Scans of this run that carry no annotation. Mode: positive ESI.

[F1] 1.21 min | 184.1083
57.0705 / 2
58.0656 / 2
67.0547 / 2
84.0812 / 34
85.0651 / 2
85.0844 / 1
96.0527 / 1
100.0508 / 27
109.0760 / 2
110.0604 / 3
110.0713 / 2
123.0916 / 2
125.0711 / 2
126.1027 / 3
135.0549 / 3
139.0863 / 2
140.0817 / 46
142.0865 / 3
152.0816 / 43
153.0850 / 2
166.0972 / 1
166.1336 / 2
167.0811 / 1
184.1079 / 100

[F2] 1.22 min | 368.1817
69.0340 / 2
84.0810 / 7
85.0288 / 6
109.0762 / 4
126.1023 / 6
127.0391 / 3
164.0816 / 17
166.0970 / 2
178.0973 / 4
190.0975 / 3
204.1130 / 29
205.1211 / 7
206.1286 / 78
207.1325 / 5
220.1085 / 4
222.1234 / 6
232.1078 / 82
233.1153 / 18
234.1233 / 4
244.1078 / 3
246.1232 / 8
248.1395 / 3
256.1080 / 4
260.1389 / 5
262.1190 / 10
264.1350 / 4
274.1178 / 12
292.1288 / 61
293.1324 / 3
310.1387 / 5
320.1601 / 6
340.1862 / 4
350.1711 / 13
368.1816 / 100

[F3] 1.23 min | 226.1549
84.0812 / 1
110.0602 / 1
110.0716 / 1
124.0872 / 1
142.0975 / 16
152.0818 / 17
153.0851 / 1
168.1131 / 3
170.0924 / 2
182.1293 / 1
194.1289 / 5
208.1446 / 1
209.1523 / 2
226.1550 / 100

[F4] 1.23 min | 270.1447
84.0813 / 47
96.0812 / 19
98.0351 / 2
99.0810 / 5
109.0762 / 3
126.1026 / 4
129.0547 / 2
138.1026 / 13
142.0976 / 6
178.0974 / 8
186.0870 / 6
192.1135 / 2
194.1290 / 4
196.1079 / 3
196.1445 / 5
208.1082 / 82
208.1412 / 8
209.1113 / 5
210.1239 / 17
212.1030 / 3
220.1077 / 3
224.1391 / 3
238.1187 / 39
252.1345 / 5
270.1448 / 100

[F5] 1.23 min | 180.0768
67.0548 / 3
82.0656 / 3
109.0764 / 17
110.0603 / 85
111.0556 / 4
111.0637 / 2
114.0301 / 10
135.0553 / 2
152.0818 / 16
180.0768 / 100

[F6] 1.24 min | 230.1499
58.0656 / 3
126.1023 / 2
144.1131 / 3
184.1443 / 100
185.1478 / 4
194.1287 / 14
212.1392 / 19
230.1497 / 29

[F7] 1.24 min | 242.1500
84.0812 / 39
100.0509 / 3
126.1025 / 4
140.0817 / 8
166.0971 / 2
180.1497 / 3
184.1079 / 100
185.1112 / 5
196.1448 / 2
224.1390 / 6
242.1496 / 42

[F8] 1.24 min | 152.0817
57.0706 / 1
67.0548 / 3
68.0500 / 2
69.0089 / 5
82.0655 / 5
84.0812 / 36
107.0604 / 2
109.0762 / 2
110.0602 / 46
110.0715 / 15
124.0507 / 2
125.0709 / 11
135.0553 / 3
152.0816 / 100

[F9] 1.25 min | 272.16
58.0657 / 5
84.0813 / 5
85.0652 / 7
102.0917 / 3
112.0872 / 3
114.0916 / 5
115.0755 / 4
126.1027 / 20
127.0868 / 3
129.0547 / 9
140.0818 / 28
144.1131 / 100
145.1163 / 2
156.0767 / 11
170.0925 / 6
178.1339 / 7
180.1136 / 2
182.0929 / 5
194.1288 / 12
196.1445 / 21
209.1110 / 6
212.1407 / 6
214.1186 / 88
215.1228 / 4
222.1243 / 4
239.1224 / 3
240.1345 / 18
254.1497 / 27
272.1607 / 31

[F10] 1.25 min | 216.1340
57.0706 / 2
58.0658 / 17
61.0113 / 2
67.0547 / 3
84.0812 / 10
85.0652 / 7
86.0353 / 5
104.0458 / 7
109.0761 / 2
126.1027 / 83
127.0866 / 3
127.1064 / 3
132.0768 / 14
139.0006 / 2
144.1131 / 2
152.0818 / 24
153.0854 / 3
157.0109 / 18
170.0923 / 44
171.0951 / 2
173.1052 / 2
188.1029 / 30
198.1236 / 59
199.1270 / 3
206.1281 / 3
216.1342 / 100

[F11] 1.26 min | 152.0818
57.0706 / 2
67.0548 / 3
68.0500 / 3
69.0089 / 7
82.0656 / 6
84.0812 / 47
85.0845 / 4
107.0606 / 2
109.0763 / 3
110.0603 / 54
110.0715 / 17
111.0636 / 6
111.0746 / 2
124.0506 / 2
125.0710 / 14
126.0745 / 1
135.0553 / 4
152.0817 / 100

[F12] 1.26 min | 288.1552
114.0663 / 6
126.1026 / 3
156.0767 / 27
170.0922 / 13
196.1082 / 6
215.0898 / 8
230.1134 / 100
231.1167 / 5
238.1185 / 3
256.1289 / 31
270.1448 / 4
288.1552 / 28

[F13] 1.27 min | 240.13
83.0496 / 4
84.0812 / 6
84.9601 / 4
109.0763 / 3
110.0605 / 4
140.0816 / 3
152.0818 / 5
156.0767 / 2
158.0924 / 3
162.9733 / 2
177.1019 / 3
179.1054 / 3
180.1131 / 38
182.0925 / 4
194.1286 / 5
205.0973 / 11
222.1237 / 100
223.1269 / 7

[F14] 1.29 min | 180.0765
63.9640 / 6
67.0546 / 3
82.0655 / 3
109.0762 / 18
110.0602 / 93
111.0553 / 4
114.0299 / 11
134.9560 / 3
135.0554 / 3
152.0816 / 17
180.0765 / 100

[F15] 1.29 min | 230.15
58.0658 / 18
60.0563 / 3
67.0548 / 4
71.0497 / 3
84.0812 / 6
85.0651 / 3
99.0806 / 16
126.1025 / 24
142.0973 / 43
143.0814 / 3
160.1078 / 80
161.0918 / 2
184.1443 / 14
194.1292 / 2
198.1234 / 7
205.1207 / 4
206.1288 / 3
212.1390 / 36
213.1425 / 2
214.1262 / 2
230.1497 / 100

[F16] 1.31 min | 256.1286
55.0548 / 7
58.0657 / 3
83.0495 / 64
84.0811 / 8
99.0806 / 3
114.0662 / 4
126.1024 / 7
134.9560 / 15
140.0455 / 7
150.9510 / 7
156.0765 / 92
178.9451 / 5
182.0557 / 14
182.0920 / 3
195.1003 / 5
196.1079 / 63
198.0869 / 5
210.1232 / 7
224.1396 / 10
238.1182 / 100
238.1528 / 5
239.1217 / 5
256.1291 / 8

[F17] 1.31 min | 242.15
58.0657 / 5
84.0811 / 20
85.0653 / 3
110.0712 / 2
114.0913 / 2
126.1024 / 10
140.0816 / 8
152.0816 / 100
153.0857 / 4
158.0924 / 3
166.0969 / 3
182.1288 / 8
184.1078 / 59
185.1117 / 3
210.1234 / 6
223.1273 / 2
224.1391 / 19
242.1497 / 48

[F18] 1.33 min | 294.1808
84.0812 / 2
126.1026 / 3
192.1131 / 26
210.1236 / 3
232.1446 / 7
248.1393 / 2
248.1755 / 2
276.1705 / 92
277.1743 / 6
294.1811 / 100

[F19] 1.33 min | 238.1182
67.0545 / 3
83.0493 / 3
84.0811 / 15
85.0652 / 3
99.0805 / 6
109.0761 / 4
126.1023 / 9
152.0814 / 20
156.0762 / 3
163.0860 / 4
164.0815 / 4
166.0972 / 4
178.0970 / 22
179.1010 / 3
191.0808 / 6
192.1127 / 3
196.1079 / 6
206.1283 / 3
208.1075 / 100
209.1114 / 6
220.1087 / 4
220.1436 / 10
222.1231 / 2
238.1177 / 19

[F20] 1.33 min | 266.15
84.0810 / 3
126.1025 / 3
202.1336 / 3
220.1080 / 1
224.1275 / 47
225.1308 / 3
248.1386 / 22
249.1421 / 1
266.1491 / 100

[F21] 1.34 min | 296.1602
84.0811 / 5
117.0546 / 6
126.1024 / 5
152.1179 / 6
164.0818 / 3
166.0973 / 2
166.1337 / 3
180.1129 / 100
181.1165 / 4
206.1284 / 4
222.1234 / 25
268.1650 / 11
296.1599 / 32

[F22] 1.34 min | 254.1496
67.0547 / 4
84.0811 / 43
85.0653 / 3
99.0807 / 5
109.0763 / 2
126.1025 / 18
138.0660 / 100
139.0696 / 3
146.0808 / 3
164.0821 / 3
166.0974 / 2
178.0971 / 7
178.1337 / 2
180.0765 / 4
180.1130 / 2
196.1073 / 4
206.1284 / 13
208.1443 / 4
222.1232 / 29
228.1498 / 3
232.1444 / 5
236.1390 / 8
254.1495 / 62

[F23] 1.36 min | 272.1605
67.0545 / 2
84.0812 / 12
85.0649 / 3
99.0806 / 37
114.0664 / 7
126.1024 / 23
156.0765 / 46
170.0921 / 13
180.1128 / 28
182.0921 / 25
196.1450 / 5
214.1183 / 38
222.1233 / 100
223.1267 / 5
240.1337 / 37
241.1376 / 2
254.1492 / 26
272.1600 / 28

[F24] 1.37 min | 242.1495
57.0704 / 3
58.0658 / 50
69.0340 / 13
84.0812 / 54
85.0651 / 5
96.0810 / 3
112.0870 / 3
114.0549 / 3
125.0710 / 8
126.1025 / 11
140.0815 / 3
143.0812 / 5
152.0817 / 19
153.0655 / 4
168.1127 / 4
174.0870 / 3
180.1129 / 5
181.0969 / 10
182.1286 / 8
184.1079 / 26
200.1278 / 3
210.1234 / 100
211.1270 / 7
224.1401 / 6
242.1496 / 80

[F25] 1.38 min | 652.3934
126.1024 / 6
206.1284 / 3
222.1238 / 3
284.1384 / 4
300.1814 / 5
302.1493 / 5
343.1876 / 66
344.1903 / 5
381.2393 / 11
384.2399 / 9
409.2344 / 9
427.2452 / 100
428.2473 / 11

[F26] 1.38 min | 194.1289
58.0657 / 4
69.0341 / 1
83.0608 / 1
84.0812 / 15
109.0760 / 2
112.0868 / 1
124.1123 / 1
126.1026 / 1
128.0817 / 1
149.1075 / 1
152.1065 / 1
153.0545 / 1
166.1338 / 23
167.1371 / 1
194.1287 / 100

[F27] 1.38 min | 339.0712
84.0813 / 3
126.1027 / 5
163.0388 / 40
177.0179 / 3
203.0338 / 100
204.0372 / 4
205.0493 / 5
215.0339 / 4
229.0486 / 3
231.0286 / 13
233.0446 / 3
261.0396 / 6
279.0494 / 5
320.1590 / 3

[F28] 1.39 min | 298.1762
64.9658 / 3
84.0812 / 9
109.0761 / 7
126.1027 / 11
152.0816 / 2
164.1181 / 3
166.0976 / 7
178.1337 / 6
184.1080 / 11
206.1287 / 88
207.1323 / 5
214.1178 / 3
222.1239 / 5
224.1392 / 10
240.1343 / 7
280.1652 / 6
298.1760 / 100

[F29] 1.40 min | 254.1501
57.0342 / 6
58.0658 / 24
62.0241 / 3
67.0548 / 3
68.0501 / 3
84.0448 / 6
84.0813 / 100
85.0653 / 5
85.0844 / 4
97.0285 / 3
99.0807 / 15
103.0393 / 10
109.0763 / 8
110.0601 / 4
118.0501 / 21
126.1027 / 28
135.0555 / 3
138.0658 / 6
152.0817 / 14
164.0813 / 3
170.0925 / 4
176.1180 / 3
178.1340 / 4
179.0815 / 16
180.0764 / 9
180.1128 / 5
184.0965 / 5
194.1288 / 5
196.1082 / 4
206.1284 / 3
208.1432 / 5
222.1237 / 28
226.1187 / 8
235.1270 / 12
236.1399 / 24
254.1493 / 73

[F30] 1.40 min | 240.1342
58.0658 / 1
70.0657 / 1
84.0813 / 10
84.9602 / 4
85.0653 / 1
86.0604 / 1
88.0761 / 1
99.0809 / 1
109.0763 / 5
110.0601 / 1
126.1027 / 2
132.0656 / 11
149.1073 / 1
156.0768 / 1
161.1071 / 2
162.9736 / 2
178.1339 / 18
179.1183 / 1
179.1373 / 1
180.1132 / 1
180.9844 / 2
182.0924 / 1
194.1288 / 21
195.1321 / 1
196.1443 / 2
208.1084 / 1
222.1237 / 4
223.1075 / 1
240.1343 / 100

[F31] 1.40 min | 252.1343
57.0342 / 2
84.0812 / 14
85.0652 / 13
96.0811 / 2
99.0444 / 2
109.0761 / 5
110.0603 / 10
126.1026 / 11
135.0553 / 2
152.0814 / 4
164.0820 / 13
164.1185 / 3
180.1131 / 7
192.1131 / 6
192.1311 / 2
206.0925 / 10
206.1286 / 15
210.1239 / 6
215.1342 / 3
222.1236 / 7
224.1392 / 8
234.1236 / 84
235.1279 / 5
252.1341 / 100

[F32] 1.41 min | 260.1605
58.0657 / 10
125.0706 / 3
126.1024 / 14
142.0973 / 6
174.1232 / 3
182.1284 / 15
210.1233 / 20
214.1546 / 100
215.1577 / 6
228.1338 / 13
242.1497 / 7
260.1603 / 16

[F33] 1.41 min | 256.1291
84.0811 / 27
99.0806 / 3
109.0761 / 8
126.1025 / 18
140.0815 / 3
152.0816 / 5
168.1131 / 2
196.1078 / 100
197.1111 / 5
198.1233 / 7
210.1234 / 10
224.1391 / 3
256.1286 / 19

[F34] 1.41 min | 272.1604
58.0659 / 10
59.0497 / 2
65.0167 / 4
65.0202 / 3
67.0548 / 3
84.0813 / 50
85.0653 / 12
85.0847 / 2
94.0654 / 2
99.0808 / 29
109.0762 / 9
114.0666 / 13
126.1028 / 100
127.0867 / 5
130.0611 / 3
140.0821 / 10
144.1135 / 7
156.0770 / 55
163.0506 / 6
164.1183 / 5
170.0925 / 18
180.1134 / 20
182.0926 / 24
194.0922 / 2
194.1288 / 6
196.1081 / 3
196.1447 / 17
208.1079 / 5
209.1113 / 3
214.1187 / 63
215.1220 / 7
222.1239 / 50
226.1180 / 4
240.1345 / 58
254.1502 / 25
272.1610 / 51

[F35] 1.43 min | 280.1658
84.0814 / 5
126.1028 / 4
138.1028 / 2
149.0237 / 2
164.0816 / 3
166.0977 / 2
202.1340 / 16
206.1287 / 2
222.1238 / 10
248.1395 / 100
249.1425 / 7
262.1553 / 4
280.1656 / 54

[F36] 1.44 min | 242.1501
84.0813 / 9
110.0717 / 2
126.1028 / 19
152.0819 / 100
153.0858 / 4
196.1445 / 2
242.1501 / 13

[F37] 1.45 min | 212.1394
84.0813 / 17
126.1028 / 7
166.1339 / 100
167.1374 / 6
180.1133 / 4
194.1289 / 28
212.1394 / 21

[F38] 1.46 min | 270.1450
84.0812 / 100
85.0652 / 3
85.0847 / 2
99.0807 / 5
109.0763 / 5
126.1026 / 10
138.1027 / 2
142.0978 / 2
144.1131 / 11
152.0819 / 3
154.0977 / 3
178.0973 / 6
194.1281 / 4
195.0997 / 8
196.1079 / 5
208.1078 / 20
210.1235 / 17
214.1189 / 2
220.1083 / 2
238.1185 / 22
238.1549 / 3
252.1340 / 28
252.1700 / 2
270.1447 / 65

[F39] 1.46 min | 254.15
84.0811 / 4
110.0602 / 3
113.0711 / 3
152.1180 / 2
179.1051 / 7
180.1130 / 34
194.1287 / 7
196.1080 / 2
222.1235 / 100
223.1268 / 6
236.1391 / 12
254.1497 / 3

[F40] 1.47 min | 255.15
84.0811 / 6
110.0602 / 4
113.0710 / 4
152.1178 / 4
179.1050 / 8
180.1128 / 39
181.1164 / 6
194.1285 / 7
196.1078 / 2
222.1234 / 100
223.1265 / 22
236.1389 / 12
237.1421 / 3

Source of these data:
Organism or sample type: Euphorbiaceae
MS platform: Q-Exactive Plus
Preparation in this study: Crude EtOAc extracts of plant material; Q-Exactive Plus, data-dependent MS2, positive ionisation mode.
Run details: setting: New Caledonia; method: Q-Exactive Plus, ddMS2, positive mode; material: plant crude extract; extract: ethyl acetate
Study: New Caledonian Euphorbiaceae part1
Keywords: euphorbiaceae, new-caledonia
